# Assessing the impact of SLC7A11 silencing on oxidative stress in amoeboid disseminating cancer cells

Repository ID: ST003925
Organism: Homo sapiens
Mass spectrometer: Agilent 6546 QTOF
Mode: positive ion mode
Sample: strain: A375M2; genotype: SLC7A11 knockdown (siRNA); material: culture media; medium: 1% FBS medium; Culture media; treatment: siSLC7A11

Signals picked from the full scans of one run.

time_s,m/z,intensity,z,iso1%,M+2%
533,213.121,2.2e4,-,-,-
533,311.068,2.1e4,-,-,-
533,289.086,1.3e4,-,-,-
533,302.147,1.3e4,-,-,-
533,319.133,1.0e4,-,-,-
534,316.209,1.8e4,-,-,-
534,209.126,1.5e4,-,-,-
534,324.129,1.3e4,-,-,-
534,357.069,9.8e3,-,-,-
535,438.149,4.7e4,1,21,-
535,680.275,1.1e4,1,45,-
535,422.173,9.9e3,1,33,-
535,244.146,7.5e3,-,-,-
536,141.064,4.6e4,1,11,-
536,126.061,3.5e4,-,-,-
536,179.116,2.3e4,-,-,-
536,169.095,2.2e4,-,-,-
536,441.063,2.1e4,1,32,-
536,267.063,1.7e4,-,-,-
536,110.059,1.6e4,-,-,-
536,737.111,1.6e4,1,28,-
536,197.362,1.3e4,-,-,-
536,327.083,1.3e4,-,-,-
536,197.378,1.3e4,-,-,-
536,803.273,1.2e4,1,50,-
536,743.126,1.2e4,1,40,-
536,716.209,9.7e3,1,47,-
536,197.394,9.2e3,-,-,-
536,463.045,9.0e3,1,26,-
536,765.110,8.7e3,1,32,-
536,127.122,8.3e3,-,-,-
536,450.154,8.2e3,-,-,-
536,411.035,8.1e3,-,-,-
536,567.175,7.9e3,-,-,-
536,182.103,7.7e3,-,-,-
536,1067.379,7.6e3,-,-,-
536,197.430,6.6e3,-,-,-
537,545.185,5.2e4,1,24,-
537,124.074,4.9e4,1,11,-
537,787.308,4.9e4,1,43,12
537,765.328,4.9e4,1,40,11
537,529.209,4.1e4,1,41,20
537,479.021,3.8e4,1,14,-
537,699.165,3.8e4,1,26,-
537,815.307,3.2e4,1,40,-
537,220.933,2.8e4,-,-,-
537,311.106,2.7e4,1,26,21
537,101.070,2.7e4,-,-,-
537,721.143,2.6e4,1,39,-
537,155.080,2.5e4,-,-,-
537,162.049,2.5e4,-,-,-
537,303.069,2.3e4,-,-,-
537,113.070,2.1e4,-,-,-
537,443.053,2.0e4,1,18,-
537,1073.396,2.0e4,1,58,-
537,1057.420,1.7e4,1,72,38
537,501.004,1.4e4,-,-,-
537,979.235,1.2e4,-,-,-
537,225.121,1.1e4,-,-,-
537,115.085,1.0e4,-,-,-
537,771.331,1.0e4,1,47,36
537,128.069,1.0e4,-,-,-
537,825.263,9.8e3,1,39,-
537,685.177,9.0e3,-,-,-
537,125.070,8.8e3,-,-,-
537,913.074,8.8e3,-,-,-
537,654.983,8.7e3,-,-,-
537,352.145,8.0e3,-,-,-
537,201.121,7.8e3,-,-,-
537,1001.213,7.6e3,-,-,-
537,1007.231,7.3e3,-,-,-
537,465.034,7.0e3,-,-,-
537,142.085,7.0e3,-,-,-
537,1315.510,7.0e3,1,67,-
537,402.140,6.5e3,-,-,-
537,1051.402,6.5e3,1,84,-
538,494.988,1.7e4,1,26,-
538,633.002,1.4e4,-,-,-
538,108.080,1.2e4,-,-,-
538,152.069,9.3e3,-,-,-
538,972.260,7.0e3,1,52,32
539,349.065,8.8e3,-,-,-
539,670.949,7.4e3,-,-,-
540,444.183,2.2e4,1,25,-
540,171.111,8.2e3,-,-,-
540,361.133,6.5e3,-,-,-
541,681.190,1.1e4,1,50,-
541,497.187,1.0e4,1,25,-
541,123.078,9.4e3,-,-,-
541,486.634,7.3e3,2,53,-
542,211.142,4.3e4,-,-,-
542,116.940,2.7e4,-,-,-
542,438.138,1.5e4,-,-,-
542,278.904,7.2e3,-,-,-
543,102.924,2.6e4,-,-,-
543,223.139,1.2e4,1,18,-
543,200.927,9.3e3,-,-,-
543,109.942,7.7e3,-,-,-
543,694.608,7.6e3,2,110,-
543,119.015,7.1e3,-,-,-
543,376.890,6.6e3,-,-,-
544,218.938,1.7e4,-,-,-
544,164.984,1.6e4,-,-,-
544,450.154,1.5e4,1,23,-
544,180.928,1.2e4,1,23,-
544,117.930,1.1e4,-,-,-
544,694.859,9.9e3,2,81,-
544,252.863,9.4e3,-,-,-
544,126.935,7.0e3,-,-,-
545,127.038,5.2e4,1,7,-
545,236.898,3.3e4,-,-,-
545,302.889,1.2e4,-,-,-
545,412.856,9.8e3,-,-,-
545,258.880,8.5e3,-,-,-
546,158.959,4.1e4,-,-,-
546,298.867,1.7e4,-,-,-
546,428.825,1.6e4,-,-,-
546,134.095,1.5e4,-,-,-
546,599.384,7.5e3,1,42,-
546,434.842,7.2e3,-,-,-
547,406.168,5.1e4,-,-,-
547,176.969,1.9e4,-,-,-
547,198.939,1.3e4,-,-,-
547,246.932,1.2e4,-,-,-
547,218.887,9.5e3,-,-,-
548,634.346,1.2e4,2,49,-
548,634.094,9.7e3,2,109,-
548,346.137,8.6e3,-,-,-
548,397.204,6.8e3,-,-,-
549,680.188,4.0e4,-,-,-
549,120.080,3.5e4,1,9,-
549,295.126,1.0e4,-,-,-
550,440.109,8.6e3,-,-,-
550,718.134,8.3e3,-,-,-
550,669.706,7.3e3,3,101,-
551,339.083,2.1e4,1,22,-
551,357.074,1.5e4,-,-,-
551,363.160,1.3e4,-,-,-
551,512.088,1.1e4,-,-,-
551,617.142,1.1e4,-,-,-
551,702.168,1.0e4,1,39,-
552,390.156,1.2e4,1,28,-
552,358.076,8.8e3,-,-,-
552,702.038,8.0e3,-,-,-
553,351.089,4.2e4,1,19,-
553,653.161,1.0e4,-,-,-
553,174.021,9.8e3,-,-,-
553,510.111,8.6e3,-,-,-
553,845.094,7.0e3,-,-,-
553,102.090,6.9e3,-,-,-
554,120.043,5.2e4,-,-,-
554,615.193,3.7e4,1,26,10
554,794.248,3.4e4,1,41,-
554,105.044,3.1e4,-,-,-
554,279.131,3.0e4,1,12,-
554,631.186,2.9e4,1,31,-
554,827.153,2.6e4,1,43,-
554,635.221,2.5e4,1,44,21
554,651.192,2.3e4,1,36,-
554,106.064,2.1e4,-,-,-
554,108.055,2.1e4,-,-,-
554,162.090,2.0e4,-,-,-
554,121.064,2.0e4,-,-,-
554,957.310,1.9e4,1,53,-
554,103.053,1.8e4,-,-,-
554,118.064,1.7e4,-,-,-
554,849.130,1.5e4,-,-,-
554,345.074,1.4e4,-,-,-
554,505.058,1.4e4,-,-,-
554,507.047,1.4e4,-,-,-
554,696.998,1.2e4,-,-,-
554,120.988,1.2e4,-,-,-
554,127.064,1.2e4,-,-,-
554,543.016,1.1e4,-,-,-
554,669.133,1.1e4,1,36,-
554,233.126,1.0e4,-,-,-
554,133.051,8.5e3,-,-,-
554,813.163,8.1e3,-,-,-
554,494.135,8.0e3,1,44,-
554,428.162,7.8e3,-,-,-
554,816.226,7.6e3,-,-,-
554,811.178,7.3e3,-,-,-
554,718.978,7.1e3,-,-,-
554,1171.219,7.1e3,1,62,-
554,865.100,6.8e3,-,-,-
554,507.060,6.8e3,-,-,-
554,812.184,6.7e3,-,-,-
554,527.047,6.6e3,-,-,-
554,333.071,6.6e3,-,-,-
554,310.106,6.5e3,-,-,-
555,593.211,5.3e4,1,26,13
555,664.092,2.1e4,1,31,-
555,118.040,1.2e4,-,-,-
555,686.069,1.1e4,1,28,-
555,208.094,9.7e3,-,-,-
555,137.058,9.4e3,-,-,-
555,117.056,9.2e3,-,-,-
555,471.348,9.0e3,-,-,-
555,631.157,8.7e3,-,-,-
555,109.064,6.8e3,-,-,-
